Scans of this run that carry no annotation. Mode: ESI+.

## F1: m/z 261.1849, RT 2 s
(99.0456,4)
(116.0537,3)
(149.0142,5)
(149.0251,20)
(205.1245,11)
(261.1846,100)

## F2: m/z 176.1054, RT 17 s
(82.0531,33)
(83.0613,4)
(88.0222,15)
(93.0458,5)
(94.0529,21)
(95.0610,15)
(108.0684,18)
(120.0570,4)
(121.1019,4)
(131.0869,7)
(134.0713,44)
(135.0792,100)
(149.0975,9)
(153.0910,5)
(161.0844,12)
(176.1054,73)

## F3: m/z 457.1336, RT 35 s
(84.0822,1)
(85.0294,2)
(86.0975,1)
(120.0823,3)
(127.0407,1)
(127.0877,2)
(137.0614,1)
(140.0682,24)
(155.0834,1)
(166.0882,5)
(196.9884,1)
(239.0930,1)
(241.1080,5)
(242.9966,1)
(283.0260,1)
(304.0134,1)
(317.0868,1)
(457.1310,100)

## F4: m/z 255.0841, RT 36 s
(95.0495,18)
(97.0662,11)
(99.0445,18)
(109.0651,16)
(121.9664,12)
(123.9646,12)
(137.0597,14)
(140.0703,10)
(165.0889,23)
(187.0080,13)
(187.9040,11)
(215.0394,10)
(228.9081,12)
(231.8950,11)
(233.9956,14)
(237.0733,19)
(239.0925,11)
(255.0876,100)

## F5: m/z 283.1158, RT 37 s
(85.0297,6)
(89.0609,6)
(95.0504,6)
(95.0869,5)
(99.0454,6)
(109.0664,5)
(133.0874,5)
(152.0568,14)
(181.0515,5)
(196.9879,8)
(199.0077,17)
(200.9873,10)
(215.0031,5)
(217.0160,7)
(218.9981,5)
(242.9956,14)
(261.0048,16)
(283.1148,100)

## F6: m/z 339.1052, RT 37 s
(95.0500,1)
(120.0822,4)
(136.0766,2)
(141.0921,2)
(165.9745,6)
(166.0886,3)
(167.0719,3)
(178.9776,1)
(185.0442,4)
(196.9895,1)
(197.0252,1)
(206.0956,5)
(211.9799,7)
(295.0219,3)
(296.0056,3)
(318.0295,3)
(323.0111,5)
(339.1048,100)

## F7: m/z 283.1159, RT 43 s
(87.0453,3)
(89.0609,5)
(95.0868,4)
(99.0454,4)
(107.0506,3)
(109.0664,3)
(121.0289,7)
(152.0565,10)
(167.0720,5)
(178.9781,3)
(225.0760,4)
(239.1521,4)
(242.9983,3)
(261.0101,3)
(265.1094,5)
(265.1465,3)
(267.1243,3)
(283.1149,100)

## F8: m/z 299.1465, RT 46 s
(86.0972,2)
(95.0501,2)
(99.0456,3)
(109.0661,3)
(111.0814,1)
(116.0721,3)
(123.0820,2)
(139.0406,3)
(140.1441,2)
(151.0392,4)
(167.0728,5)
(169.0514,2)
(181.0518,4)
(187.0287,1)
(187.1077,5)
(241.1051,5)
(281.1404,4)
(299.1510,100)

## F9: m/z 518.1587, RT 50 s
(127.0324,14)
(139.0401,8)
(185.0996,7)
(235.0558,5)
(247.0529,15)
(277.0641,24)
(336.1424,13)
(387.1010,5)
(397.0918,13)
(415.0943,34)
(416.1086,9)
(474.1689,100)
(475.1736,29)
(476.1785,5)
(518.1656,11)

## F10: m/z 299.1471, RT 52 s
(85.0296,3)
(97.0297,3)
(97.0662,3)
(99.0452,4)
(109.0661,3)
(116.0720,3)
(121.9678,3)
(123.9644,10)
(181.0518,3)
(187.1079,6)
(191.9665,6)
(214.9823,5)
(233.9986,4)
(241.1089,3)
(262.9650,4)
(277.9841,7)
(281.1409,6)
(299.1510,100)

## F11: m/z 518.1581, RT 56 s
(127.0324,11)
(140.0699,8)
(151.0409,5)
(185.1006,7)
(186.1084,6)
(235.0563,6)
(247.0536,15)
(265.0671,7)
(277.0638,19)
(336.1425,8)
(387.1048,6)
(397.0837,15)
(415.0955,37)
(416.1074,11)
(474.1687,100)
(475.1715,33)
(476.1801,7)
(518.1562,11)

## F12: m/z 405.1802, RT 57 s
(167.0724,5)
(199.0639,28)
(217.0745,52)
(218.0813,5)
(227.0585,16)
(227.0912,6)
(235.0851,7)
(245.0694,100)
(246.0729,11)
(263.0797,13)
(341.1695,6)
(359.1734,10)

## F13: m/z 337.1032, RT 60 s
(107.0868,10)
(125.0962,52)
(142.9798,13)
(177.0500,87)
(192.0789,18)
(196.9886,12)
(197.0287,11)
(198.0335,35)
(206.0955,62)
(215.0363,100)
(216.0438,39)
(217.0538,10)
(223.0465,10)
(255.0701,11)
(267.0710,33)
(273.0827,25)
(319.1071,24)
(321.1192,30)

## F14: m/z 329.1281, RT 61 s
(86.0977,10)
(114.0927,12)
(116.0722,14)
(123.0455,12)
(125.0978,17)
(151.0408,18)
(151.0776,10)
(179.0363,21)
(187.0277,69)
(199.0670,59)
(205.0414,73)
(215.0395,13)
(217.0745,100)
(303.0858,18)
(311.1156,50)
(312.1234,10)
(313.1313,34)
(329.1300,57)

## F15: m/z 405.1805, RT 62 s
(136.0637,7)
(167.0702,15)
(177.0569,8)
(181.0524,11)
(199.0670,30)
(209.0840,7)
(217.0746,52)
(218.0818,6)
(227.0625,14)
(227.0915,16)
(235.0885,7)
(243.0267,6)
(245.0460,6)
(245.0693,100)
(246.0727,14)
(263.0797,16)
(341.1703,8)
(359.1740,10)

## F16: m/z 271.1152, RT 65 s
(114.0916,100)
(115.0965,4)

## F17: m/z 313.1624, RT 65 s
(105.0338,16)
(114.0916,16)
(149.0597,100)
(295.1567,4)

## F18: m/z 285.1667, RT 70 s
(95.0500,18)
(95.0869,31)
(97.0656,25)
(99.0453,31)
(107.0872,14)
(109.0661,30)
(116.0721,27)
(125.0606,26)
(135.0812,25)
(139.0763,29)
(167.0712,15)
(210.9875,31)
(241.0793,31)
(253.0896,32)
(259.0889,28)
(267.0935,18)
(267.1205,63)
(267.1607,100)

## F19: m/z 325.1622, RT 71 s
(81.0710,20)
(85.0297,52)
(85.0656,32)
(95.0867,22)
(99.0451,17)
(109.0660,20)
(123.0814,18)
(127.0401,25)
(135.0818,19)
(141.0923,62)
(145.0507,18)
(181.0869,17)
(194.0952,16)
(283.1184,17)
(307.1202,28)
(307.1565,100)
(309.1341,48)
(309.1696,21)

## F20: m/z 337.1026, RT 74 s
(81.0708,4)
(84.0819,5)
(85.0298,4)
(86.0976,5)
(95.0498,9)
(97.0663,4)
(99.0455,4)
(103.0398,4)
(109.0663,5)
(111.0816,4)
(127.0399,5)
(181.0833,100)
(184.1696,41)
(206.0579,4)
(206.0930,10)
(281.1025,4)
(321.1362,6)

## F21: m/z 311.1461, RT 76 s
(81.0348,9)
(85.0296,7)
(95.0505,5)
(99.0454,7)
(109.0295,5)
(125.0612,7)
(139.0402,6)
(151.0389,100)
(169.0515,9)
(181.0864,8)
(267.1250,8)
(293.1407,8)
(295.0850,12)
(295.1202,5)

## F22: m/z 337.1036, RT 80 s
(83.0499,8)
(84.0820,50)
(84.9606,9)
(85.0292,8)
(95.0500,13)
(99.0450,11)
(102.0923,11)
(109.0658,16)
(111.0814,7)
(120.0817,7)
(123.0454,13)
(130.0508,13)
(181.0867,10)
(184.1693,100)
(206.0581,15)
(206.0945,8)
(281.1026,11)
(321.1341,16)

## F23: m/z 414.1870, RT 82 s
(107.0506,13)
(113.0723,9)
(140.0683,44)
(159.0764,41)
(163.0391,25)
(167.0703,19)
(181.0873,5)
(182.0937,37)
(193.0519,13)
(193.0875,5)
(195.0677,10)
(205.1066,6)
(210.0885,100)
(211.0919,14)
(225.1131,12)
(414.1839,16)

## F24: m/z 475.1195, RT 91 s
(86.0974,3)
(102.0562,1)
(123.0452,3)
(139.0405,2)
(140.0700,8)
(146.0177,1)
(151.0391,2)
(182.0264,11)
(215.1290,3)
(217.1466,8)
(279.0917,2)
(344.0013,5)
(385.0929,1)
(475.1202,100)

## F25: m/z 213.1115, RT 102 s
(81.0704,35)
(85.0653,32)
(93.0703,47)
(95.0495,31)
(95.0860,48)
(107.0859,51)
(109.0650,44)
(127.1118,29)
(129.0547,30)
(135.0804,100)
(149.0961,44)
(153.0909,98)
(155.1065,29)
(167.0701,36)
(167.1065,30)
(177.0909,35)
(195.1013,62)
(213.1101,73)

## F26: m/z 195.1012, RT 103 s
(93.0703,21)
(95.0495,22)
(99.0444,16)
(107.0858,30)
(109.0651,27)
(123.0438,15)
(131.0856,16)
(133.1012,14)
(135.0804,100)
(137.0598,18)
(137.0961,23)
(149.0960,25)
(151.0390,32)
(151.0752,19)
(177.0909,23)
(179.1064,24)
(183.0308,14)
(195.1033,53)

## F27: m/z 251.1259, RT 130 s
(85.0653,5)
(93.0703,4)
(95.0496,4)
(95.0859,4)
(99.0444,5)
(105.0702,3)
(107.0858,4)
(109.0650,6)
(123.0805,5)
(125.0597,3)
(135.0803,3)
(159.0802,3)
(175.1113,5)
(193.0843,4)
(233.1166,3)
(235.0959,3)
(235.1320,3)
(251.1252,100)

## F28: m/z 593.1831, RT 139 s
(123.0454,2)
(137.0595,5)
(167.0721,2)
(181.0517,3)
(189.0522,9)
(234.0897,2)
(249.1112,5)
(250.0811,10)
(251.0883,12)
(267.1604,3)
(307.1196,2)
(307.1563,5)
(309.1354,6)
(309.1718,3)
(323.1519,2)
(365.0833,7)
(563.1816,2)
(593.1802,100)

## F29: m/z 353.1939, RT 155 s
(81.0704,4)
(93.0702,4)
(95.0495,5)
(95.0859,5)
(99.0445,6)
(107.0858,5)
(109.0650,7)
(111.0807,3)
(121.1013,5)
(123.0805,6)
(125.0961,7)
(133.1011,4)
(135.0805,4)
(149.0960,3)
(153.0907,5)
(295.1514,5)
(335.1883,7)
(353.1930,100)

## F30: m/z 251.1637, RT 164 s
(85.0653,52)
(93.0703,91)
(99.0444,62)
(105.0701,39)
(107.0858,44)
(109.0650,47)
(109.1014,41)
(111.0807,63)
(119.0856,38)
(123.0805,75)
(125.0961,86)
(133.1011,84)
(135.0804,41)
(151.1116,60)
(169.1221,90)
(175.1115,61)
(233.1532,56)
(251.1675,100)

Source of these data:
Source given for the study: drinking fountain
Acquired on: Q Exactive
Preparation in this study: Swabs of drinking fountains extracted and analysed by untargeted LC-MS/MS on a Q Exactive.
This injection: material: drinking fountain swab; setting: public drinking fountain
Title: Wide MS Course Human Habitat Group 5
